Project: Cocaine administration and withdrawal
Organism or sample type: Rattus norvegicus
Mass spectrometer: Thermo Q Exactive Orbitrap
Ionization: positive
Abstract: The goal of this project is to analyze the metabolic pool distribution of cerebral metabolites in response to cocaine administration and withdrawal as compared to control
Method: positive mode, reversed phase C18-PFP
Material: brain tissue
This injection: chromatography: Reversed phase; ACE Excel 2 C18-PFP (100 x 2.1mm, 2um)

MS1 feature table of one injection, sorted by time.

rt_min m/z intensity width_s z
3.70 392.3 4.1e4 2 -
3.70 396.1 3.8e4 2 -
3.70 432.0 3.7e4 3 -
3.70 429.3 3.5e4 2 -
3.70 364.3 3.1e4 3 -
3.70 557.5 3.1e4 2 -
3.70 459.4 3.0e4 3 -
3.70 387.1 3.0e4 2 -
3.70 318.2 3.0e4 3 -
3.70 433.2 3.0e4 2 -
3.70 411.1 3.0e4 2 -
3.70 393.2 2.9e4 3 -
3.70 292.0 2.9e4 3 -
3.71 183.0 1.3e5 4 -
3.71 359.2 9.3e4 3 -
3.71 400.2 8.9e4 1 -
3.71 415.5 8.6e4 2 -
3.71 407.1 7.9e4 2 -
3.71 312.7 7.0e4 2 -
3.71 409.1 6.6e4 2 1
3.71 430.9 6.5e4 2 -
3.71 363.3 6.5e4 2 -
3.71 394.1 6.1e4 2 -
3.71 396.4 5.3e4 3 1
3.71 373.1 5.2e4 2 -
3.71 408.0 4.9e4 2 -
3.71 833.6 4.0e4 2 1
3.71 556.6 3.7e4 1 -
3.71 327.0 3.5e4 2 -
3.71 911.7 3.3e4 1 -
3.71 482.5 3.3e4 3 -
3.71 384.3 3.2e4 2 -
3.71 374.2 3.1e4 5 -
3.71 414.8 7.7e4 2 -
3.71 828.6 6.3e4 2 1
3.71 406.3 5.5e4 2 -
3.71 383.2 3.2e4 6 -
3.71 805.6 3.0e4 7 -
3.71 297.2 2.9e4 3 -
3.72 345.2 6.3e4 2 -
3.72 161.1 6.1e4 4 -
3.72 362.2 4.9e4 3 -
3.72 289.9 3.9e4 4 -
3.72 794.2 3.6e4 3 -
3.72 346.2 3.5e4 2 -
3.73 361.2 9.0e4 3 -
3.73 360.2 6.6e4 3 -
3.73 562.3 4.3e4 4 -
3.73 148.2 3.7e4 19 -
3.73 563.0 3.2e4 5 -
3.73 945.8 2.8e4 2 -
3.74 90.2 1.3e5 187 -
3.74 185.2 9.5e4 13 -
3.74 376.1 8.9e4 2 -
3.74 103.2 6.9e4 127 -
3.74 125.2 3.6e4 86 -
3.74 333.3 3.3e4 2 -
3.74 276.2 6.2e4 2 -
3.74 954.4 3.9e4 2 1
3.75 375.1 4.5e4 3 -
3.75 660.8 3.4e4 2 -
3.76 95.5 5.3e4 9 -
3.76 275.3 3.6e4 4 -
3.76 941.0 2.9e4 4 -
3.76 874.1 6.7e4 6 -
3.76 881.7 5.6e4 4 1
3.76 438.3 5.3e4 2 1
3.76 880.7 4.4e4 5 -
3.76 504.4 4.1e4 3 1
3.77 882.0 1.3e5 2 -
3.77 436.5 8.2e4 2 -
3.77 437.1 7.4e4 2 -
3.77 584.4 7.1e4 3 1
3.77 313.1 6.0e4 2 -
3.77 874.5 6.0e4 3 -
3.77 428.3 4.6e4 2 -
3.77 447.7 4.5e4 2 -
3.77 871.8 3.3e4 3 -
3.78 935.1 3.6e4 4 -
3.78 934.4 3.3e4 7 -
3.78 940.1 3.3e4 4 -
3.78 331.3 2.9e4 4 -
3.79 889.4 1.1e5 3 1
3.79 887.4 1.1e5 3 -
3.79 848.6 8.8e4 2 -
3.79 710.6 6.0e4 2 1
3.79 912.3 4.5e4 3 -
3.79 929.1 3.9e4 2 -
3.79 952.1 3.8e4 2 -
3.79 928.1 3.7e4 2 -
3.80 888.8 1.0e5 3 -
3.80 889.9 9.4e4 3 1
3.80 888.0 9.4e4 4 -
3.80 958.6 7.8e4 1 1
3.80 896.1 7.1e4 4 -
3.80 340.5 6.9e4 3 -
3.80 902.7 5.7e4 3 1
3.80 904.5 5.5e4 2 -
3.80 893.1 4.8e4 3 -
3.80 837.1 4.5e4 2 -
